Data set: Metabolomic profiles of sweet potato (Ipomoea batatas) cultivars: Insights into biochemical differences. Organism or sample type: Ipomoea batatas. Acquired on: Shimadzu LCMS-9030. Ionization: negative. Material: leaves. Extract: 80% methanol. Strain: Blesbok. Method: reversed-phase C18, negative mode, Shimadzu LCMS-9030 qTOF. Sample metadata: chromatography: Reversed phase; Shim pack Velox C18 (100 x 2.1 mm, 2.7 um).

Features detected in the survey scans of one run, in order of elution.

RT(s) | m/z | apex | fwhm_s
197 | 707.5322 | 1.1e3 | 2
198 | 708.3644 | 2.3e3 | 2
198 | 353.2220 | 2.2e3 | 3
198 | 708.5017 | 1.4e3 | 2
198 | 707.3466 | 3.4e3 | 4
198 | 708.3309 | 2.4e3 | 3
198 | 452.0059 | 1.6e3 | 9
198 | 729.3197 | 1.6e3 | 1
198 | 708.0985 | 1.5e3 | 1
198 | 353.0272 | 1.5e3 | 2
198 | 707.5469 | 1.2e3 | 1
199 | 484.1038 | 1.9e3 | 7
199 | 707.4826 | 9.9e2 | 1
199 | 353.3021 | 9.5e2 | 3
199 | 353.2202 | 3.7e3 | 6
200 | 367.1039 | 1.4e3 | 6
200 | 708.3188 | 1.4e3 | 1
200 | 416.0842 | 1.3e3 | 17
200 | 437.0434 | 1.4e3 | 8
200 | 422.0790 | 2.9e3 | 10
200 | 411.0472 | 3.2e3 | 9
201 | 413.0444 | 1.1e3 | 10
201 | 665.1745 | 1.2e3 | 5
201 | 353.3808 | 1.0e3 | 2
202 | 443.0582 | 2.3e3 | 8
202 | 353.6712 | 1.1e3 | 2
202 | 492.1519 | 9.6e2 | 5
203 | 636.1405 | 1.1e3 | 7
203 | 411.1278 | 1.3e3 | 4
203 | 400.0990 | 1.2e3 | 5
204 | 343.0851 | 9.1e2 | 2
204 | 604.1682 | 2.1e3 | 5
204 | 478.1574 | 2.1e3 | 5
205 | 511.1466 | 2.9e3 | 5
205 | 444.1962 | 1.9e3 | 4
205 | 300.1090 | 1.6e3 | 4
205 | 695.1843 | 3.0e3 | 5
205 | 717.1659 | 9.9e2 | 4
205 | 385.1145 | 3.7e3 | 4
205 | 357.1192 | 1.4e3 | 6
205 | 509.1309 | 1.2e3 | 5
205 | 206.0824 | 1.3e3 | 6
206 | 409.0768 | 1.4e3 | 5
206 | 157.0504 | 1.1e3 | 5
206 | 346.1152 | 1.5e3 | 4
206 | 337.0935 | 1.4e3 | 5
206 | 191.0181 | 1.1e3 | 3
207 | 439.0884 | 1.1e3 | 5
207 | 289.0717 | 1.8e3 | 3
207 | 737.1947 | 1.1e3 | 4
207 | 383.0991 | 1.6e3 | 7
207 | 689.1375 | 1.3e3 | 5
207 | 207.0508 | 1.2e3 | 4
208 | 413.1674 | 1.5e3 | 5
208 | 467.1256 | 1.2e3 | 6
208 | 449.2033 | 1.2e3 | 7
208 | 651.1574 | 9.9e2 | 3
208 | 315.1089 | 9.4e2 | 4
208 | 297.0618 | 1.1e3 | 4
208 | 391.0652 | 9.4e2 | 3
208 | 549.1261 | 9.1e2 | 7
208 | 555.1129 | 2.2e3 | 3
208 | 305.1748 | 1.3e3 | 3
208 | 595.1319 | 1.0e3 | 2
208 | 891.2188 | 9.9e2 | 4
208 | 611.0334 | 9.2e2 | 3
209 | 662.1316 | 2.9e3 | 5
209 | 441.1621 | 1.4e3 | 5
209 | 822.2042 | 9.1e2 | 5
209 | 447.1879 | 1.4e3 | 4
209 | 371.0962 | 1.3e3 | 3
210 | 625.1424 | 3.3e3 | 6
210 | 533.2585 | 1.0e3 | 2
210 | 861.1898 | 1.2e3 | 3
210 | 910.2314 | 1.2e3 | 3
210 | 533.2721 | 1.3e3 | 1
210 | 305.4479 | 1.0e3 | 2
210 | 306.1756 | 9.9e2 | 5
210 | 633.1302 | 3.4e3 | 4
210 | 647.1821 | 1.8e3 | 8
210 | 703.1316 | 1.2e3 | 5
210 | 897.1421 | 1.1e3 | 5
210 | 901.2460 | 3.5e3 | 3
210 | 923.2290 | 2.3e3 | 3
210 | 363.0760 | 2.1e3 | 4
210 | 661.1680 | 1.4e3 | 4
210 | 353.2788 | 1.4e3 | 1
211 | 353.2205 | 3.7e3 | 3
211 | 909.2244 | 2.5e3 | 4
211 | 427.0736 | 1.2e3 | 5
211 | 596.2911 | 1.5e3 | 1
211 | 423.0913 | 1.1e3 | 9
211 | 931.2195 | 1.4e3 | 3
211 | 353.9181 | 1.4e3 | 2
211 | 353.4111 | 1.3e3 | 2
211 | 733.1622 | 1.1e3 | 2
211 | 949.2654 | 1.0e3 | 2
211 | 658.1576 | 3.7e3 | 4
211 | 451.0618 | 2.9e3 | 5
211 | 971.2467 | 2.7e3 | 4
211 | 731.1705 | 1.6e3 | 4
211 | 354.4845 | 1.0e3 | 4
211 | 635.1262 | 9.5e2 | 1
212 | 354.2084 | 1.9e3 | 5
212 | 979.2391 | 1.5e3 | 4
212 | 354.2775 | 1.0e3 | 5
212 | 354.7481 | 9.3e2 | 3
212 | 515.1220 | 1.9e3 | 7
212 | 760.0962 | 1.4e3 | 4
212 | 354.1866 | 1.3e3 | 4
212 | 751.1486 | 1.2e3 | 4
212 | 353.6783 | 1.1e3 | 2
212 | 933.2320 | 1.1e3 | 4
212 | 910.2213 | 1.0e3 | 2
212 | 306.1756 | 9.9e2 | 5
212 | 682.1514 | 2.2e3 | 4
212 | 353.6365 | 1.4e3 | 3
212 | 354.2320 | 1.2e3 | 5
212 | 745.1382 | 1.0e3 | 4
212 | 951.2437 | 2.0e3 | 5
212 | 354.3895 | 9.9e2 | 4
212 | 353.6065 | 9.1e2 | 1
212 | 761.1010 | 9.9e2 | 4
212 | 505.1572 | 9.2e2 | 6
213 | 836.1848 | 3.0e3 | 14
213 | 715.1723 | 1.4e3 | 5
213 | 305.0006 | 1.3e3 | 2
213 | 354.3661 | 1.2e3 | 4
213 | 354.3022 | 1.1e3 | 5
213 | 353.3896 | 1.1e3 | 2
213 | 354.3253 | 1.0e3 | 5
213 | 452.0053 | 9.4e2 | 3
213 | 354.4576 | 9.4e2 | 3
213 | 708.3138 | 9.1e2 | 2
213 | 733.1426 | 2.8e3 | 3
213 | 353.4846 | 1.7e3 | 2
213 | 353.3645 | 1.2e3 | 2
214 | 449.2038 | 1.4e3 | 5
214 | 909.2092 | 1.1e3 | 5
214 | 738.1678 | 1.0e3 | 4
214 | 354.3444 | 9.5e2 | 5
214 | 269.0821 | 3.1e3 | 4
214 | 382.1148 | 2.8e3 | 4
214 | 335.0781 | 2.6e3 | 11
214 | 715.1323 | 2.5e3 | 4
214 | 660.2071 | 1.4e3 | 4
214 | 734.1453 | 1.0e3 | 3
214 | 353.5099 | 9.5e2 | 4
214 | 531.2424 | 2.6e3 | 2
214 | 267.0666 | 1.7e3 | 5
214 | 622.1243 | 1.2e3 | 5
214 | 816.1723 | 9.0e2 | 8
214 | 665.1460 | 3.8e3 | 3
215 | 659.2029 | 3.5e3 | 4
215 | 515.1359 | 3.1e3 | 3
215 | 875.2064 | 1.5e3 | 9
215 | 357.0606 | 1.3e3 | 6
215 | 547.1106 | 1.2e3 | 9
215 | 428.1483 | 1.0e3 | 5
215 | 907.1926 | 9.6e2 | 6
215 | 885.2115 | 3.4e3 | 9
215 | 613.1361 | 1.3e3 | 5
215 | 353.7755 | 1.0e3 | 2
215 | 673.1820 | 3.4e3 | 4
215 | 359.0770 | 1.7e3 | 5
215 | 336.1093 | 1.4e3 | 5
215 | 373.0937 | 1.2e3 | 5
215 | 764.2374 | 1.2e3 | 3
215 | 425.0503 | 1.0e3 | 4
215 | 353.2949 | 9.1e2 | 2
215 | 533.2300 | 1.8e3 | 9
215 | 395.0376 | 1.0e3 | 6
215 | 190.9942 | 9.4e2 | 1
215 | 305.1674 | 9.1e2 | 2
215 | 430.1388 | 9.0e2 | 2
215 | 887.2260 | 3.3e3 | 11
215 | 527.0512 | 2.0e3 | 3
215 | 565.1566 | 1.1e3 | 6
215 | 629.0807 | 9.3e2 | 2
216 | 393.0388 | 2.3e3 | 5
216 | 246.0769 | 1.2e3 | 5
216 | 425.1668 | 1.1e3 | 3
216 | 840.2152 | 1.5e3 | 2
216 | 652.1654 | 1.4e3 | 5
216 | 408.1653 | 1.2e3 | 4
216 | 531.2376 | 1.5e3 | 2
216 | 631.0811 | 1.2e3 | 2
216 | 295.0838 | 9.2e2 | 4
216 | 447.1516 | 3.2e3 | 4
216 | 826.2217 | 2.5e3 | 4
216 | 423.1314 | 2.1e3 | 5
216 | 889.1847 | 2.0e3 | 8
216 | 275.0599 | 1.2e3 | 7
216 | 377.1245 | 1.1e3 | 4
217 | 353.2003 | 3.7e3 | 5
217 | 274.0722 | 3.0e3 | 6
217 | 851.2094 | 3.0e3 | 4
217 | 338.0969 | 2.0e3 | 3
217 | 473.1299 | 1.1e3 | 7
217 | 293.0862 | 3.7e3 | 6
217 | 498.6045 | 2.0e3 | 10
217 | 824.2059 | 1.9e3 | 9
217 | 605.1510 | 9.8e2 | 2
217 | 551.1781 | 2.1e3 | 5
217 | 886.2143 | 1.8e3 | 9
217 | 585.6315 | 1.7e3 | 6
217 | 872.2231 | 1.4e3 | 7
217 | 137.0240 | 1.2e3 | 4
217 | 445.0959 | 1.0e3 | 6
217 | 705.1690 | 3.5e3 | 13
217 | 815.1703 | 1.6e3 | 7
217 | 873.1930 | 1.1e3 | 2
217 | 563.0883 | 1.1e3 | 5
217 | 611.1534 | 9.2e2 | 4
217 | 389.0889 | 2.5e3 | 4
217 | 435.0994 | 2.5e3 | 7
217 | 555.1121 | 2.2e3 | 7
217 | 665.1738 | 2.2e3 | 3
217 | 892.2039 | 1.9e3 | 6
217 | 381.0830 | 1.9e3 | 4
217 | 471.1150 | 1.6e3 | 4
217 | 853.2195 | 1.3e3 | 7
217 | 827.2234 | 1.3e3 | 3
218 | 769.2063 | 2.2e3 | 5
218 | 433.5990 | 2.0e3 | 5
218 | 609.1460 | 1.7e3 | 5
218 | 433.2078 | 1.6e3 | 11
218 | 545.1489 | 1.3e3 | 4
218 | 393.1770 | 1.2e3 | 5
218 | 427.1249 | 1.2e3 | 10
218 | 665.1498 | 9.2e2 | 1
218 | 345.0989 | 1.3e3 | 5
218 | 689.1351 | 1.2e3 | 10
218 | 718.1489 | 1.2e3 | 9
218 | 999.2829 | 1.1e3 | 2
218 | 425.0614 | 9.5e2 | 2
218 | 629.1560 | 9.5e2 | 5
218 | 703.1535 | 1.6e3 | 7
218 | 443.1559 | 9.7e2 | 11
218 | 893.2059 | 9.4e2 | 6
218 | 399.1301 | 3.2e3 | 4
218 | 745.2359 | 1.9e3 | 5
218 | 837.2310 | 1.4e3 | 1
218 | 925.2279 | 1.4e3 | 4
218 | 339.0512 | 9.7e2 | 8
218 | 455.0984 | 2.8e3 | 4
218 | 717.1444 | 2.0e3 | 9
218 | 438.1387 | 1.6e3 | 5
218 | 586.1334 | 1.2e3 | 6
218 | 532.2625 | 1.1e3 | 1
218 | 692.6720 | 9.3e2 | 9
219 | 351.1293 | 1.3e3 | 5
219 | 535.1349 | 3.3e3 | 11
219 | 691.1504 | 2.0e3 | 10
219 | 468.1633 | 1.4e3 | 4
219 | 469.1477 | 1.2e3 | 3
219 | 401.1447 | 1.2e3 | 5
219 | 403.1608 | 1.1e3 | 7
219 | 631.1042 | 9.6e2 | 2
219 | 840.2184 | 9.1e2 | 4
219 | 601.1216 | 9.6e2 | 2
219 | 586.6362 | 9.5e2 | 6
219 | 455.1544 | 2.8e3 | 4
219 | 341.0907 | 1.7e3 | 4
219 | 965.2575 | 1.2e3 | 5
219 | 240.0620 | 1.0e3 | 3
219 | 643.1288 | 9.6e2 | 2
219 | 919.2579 | 9.2e2 | 3
220 | 967.2408 | 1.4e3 | 5
220 | 593.1543 | 1.0e3 | 4
220 | 869.3720 | 1.0e3 | 2
220 | 733.1617 | 9.9e2 | 3
220 | 411.1335 | 2.7e3 | 4
220 | 692.1654 | 1.9e3 | 9
220 | 597.1292 | 1.7e3 | 4
220 | 517.1372 | 1.2e3 | 4
220 | 643.0459 | 1.1e3 | 6
220 | 727.2477 | 1.1e3 | 3
220 | 507.1172 | 9.4e2 | 4
220 | 838.2203 | 2.8e3 | 2
220 | 543.0462 | 2.7e3 | 7
220 | 773.1919 | 2.3e3 | 4
220 | 524.1258 | 1.7e3 | 8
220 | 725.1743 | 1.5e3 | 7
220 | 698.1711 | 1.1e3 | 10
220 | 601.1394 | 9.7e2 | 2
220 | 523.6210 | 9.7e2 | 5
221 | 556.1241 | 1.1e3 | 2
221 | 883.1959 | 1.0e3 | 3
221 | 695.3015 | 1.6e3 | 3
221 | 397.1147 | 1.1e3 | 5
221 | 605.6453 | 9.4e2 | 5
221 | 383.0988 | 1.8e3 | 9
221 | 532.2513 | 1.5e3 | 2
221 | 667.6537 | 1.4e3 | 8
221 | 319.1401 | 9.4e2 | 4
221 | 899.2268 | 2.3e3 | 8
221 | 365.0519 | 1.8e3 | 5
221 | 522.1353 | 1.4e3 | 2
221 | 695.3381 | 9.8e2 | 6
222 | 839.2218 | 2.0e3 | 3
222 | 804.1900 | 1.4e3 | 5
222 | 207.0512 | 9.7e2 | 3
222 | 657.1867 | 3.1e3 | 4
222 | 206.0821 | 2.2e3 | 5
222 | 818.1744 | 2.0e3 | 5
222 | 629.0875 | 1.8e3 | 5
222 | 865.2095 | 1.1e3 | 2
222 | 623.1624 | 9.7e2 | 6
222 | 999.2656 | 1.3e3 | 2
222 | 529.1009 | 1.2e3 | 12
222 | 532.2142 | 1.2e3 | 2
222 | 841.2106 | 1.2e3 | 3
222 | 980.2370 | 9.2e2 | 2
222 | 563.1419 | 3.1e3 | 6
222 | 521.1314 | 2.9e3 | 6
222 | 838.2290 | 2.0e3 | 4
222 | 666.6480 | 1.6e3 | 7
222 | 307.0846 | 1.6e3 | 5
222 | 421.1652 | 1.5e3 | 5
222 | 281.1394 | 1.3e3 | 3
222 | 676.1470 | 1.2e3 | 6
222 | 407.1101 | 1.9e3 | 6
222 | 803.1858 | 1.9e3 | 7
222 | 993.2533 | 1.5e3 | 3
222 | 421.1665 | 1.4e3 | 3
222 | 895.2057 | 1.1e3 | 1
222 | 930.2464 | 1.1e3 | 4
222 | 900.2315 | 1.0e3 | 8
222 | 601.1733 | 1.0e3 | 3
223 | 161.0816 | 3.4e3 | 4
223 | 821.3308 | 1.7e3 | 3
223 | 661.1196 | 1.7e3 | 4
223 | 526.1239 | 1.6e3 | 1
223 | 439.0829 | 1.5e3 | 6
223 | 668.1578 | 1.2e3 | 8
223 | 844.1711 | 1.2e3 | 2
223 | 641.1939 | 1.1e3 | 3
223 | 585.1837 | 9.7e2 | 3
223 | 563.6433 | 9.3e2 | 3
223 | 203.0924 | 2.3e3 | 4
223 | 509.0883 | 2.0e3 | 5
223 | 873.2319 | 1.9e3 | 3
223 | 963.2434 | 1.4e3 | 3
223 | 247.0822 | 1.0e3 | 3
223 | 359.0779 | 2.1e3 | 5
223 | 929.2421 | 2.0e3 | 4
223 | 979.2336 | 1.8e3 | 5
223 | 429.1780 | 1.3e3 | 4
223 | 873.1019 | 1.3e3 | 4
223 | 723.1179 | 1.1e3 | 5
223 | 469.1388 | 1.1e3 | 5
223 | 675.1937 | 1.1e3 | 2
223 | 411.1000 | 1.0e3 | 4
223 | 626.2793 | 9.6e2 | 2
223 | 564.1815 | 9.5e2 | 4
223 | 563.1788 | 9.5e2 | 3
223 | 604.1350 | 9.4e2 | 7
223 | 261.1345 | 9.3e2 | 3
223 | 999.2220 | 3.1e3 | 9
223 | 491.1202 | 1.9e3 | 4
223 | 532.2620 | 9.3e2 | 2
223 | 821.3431 | 2.6e3 | 2
223 | 421.1364 | 1.8e3 | 4
223 | 547.6309 | 1.2e3 | 4
224 | 823.1948 | 3.6e3 | 4
224 | 843.1745 | 2.3e3 | 5
224 | 605.1434 | 1.9e3 | 7
224 | 628.1520 | 1.2e3 | 4
224 | 436.0468 | 9.4e2 | 4
224 | 375.1315 | 2.1e3 | 4
224 | 435.0943 | 1.5e3 | 3
224 | 294.0981 | 1.3e3 | 4
224 | 432.1963 | 1.2e3 | 4
224 | 532.2309 | 1.2e3 | 1
224 | 819.1790 | 9.7e2 | 7
224 | 523.6193 | 9.2e2 | 4
224 | 548.1477 | 1.9e3 | 5
224 | 430.1436 | 1.8e3 | 3
224 | 709.1437 | 1.5e3 | 5
224 | 629.0623 | 1.3e3 | 3
224 | 773.6864 | 1.1e3 | 4
224 | 441.1406 | 3.0e3 | 3
224 | 597.0796 | 2.3e3 | 4
224 | 471.1516 | 2.2e3 | 7
224 | 317.0710 | 1.8e3 | 2
224 | 978.2060 | 1.4e3 | 4
224 | 531.2724 | 1.2e3 | 2
225 | 635.1629 | 3.2e3 | 3
225 | 667.1510 | 1.8e3 | 7
225 | 545.1320 | 1.7e3 | 4
225 | 679.1773 | 1.6e3 | 4
225 | 824.1974 | 1.5e3 | 3
225 | 425.1129 | 1.5e3 | 4
225 | 475.1442 | 1.5e3 | 2
225 | 822.3323 | 1.3e3 | 3
225 | 553.2068 | 1.3e3 | 2
225 | 820.3307 | 1.2e3 | 4
225 | 899.1756 | 1.1e3 | 3
225 | 587.1051 | 1.1e3 | 5
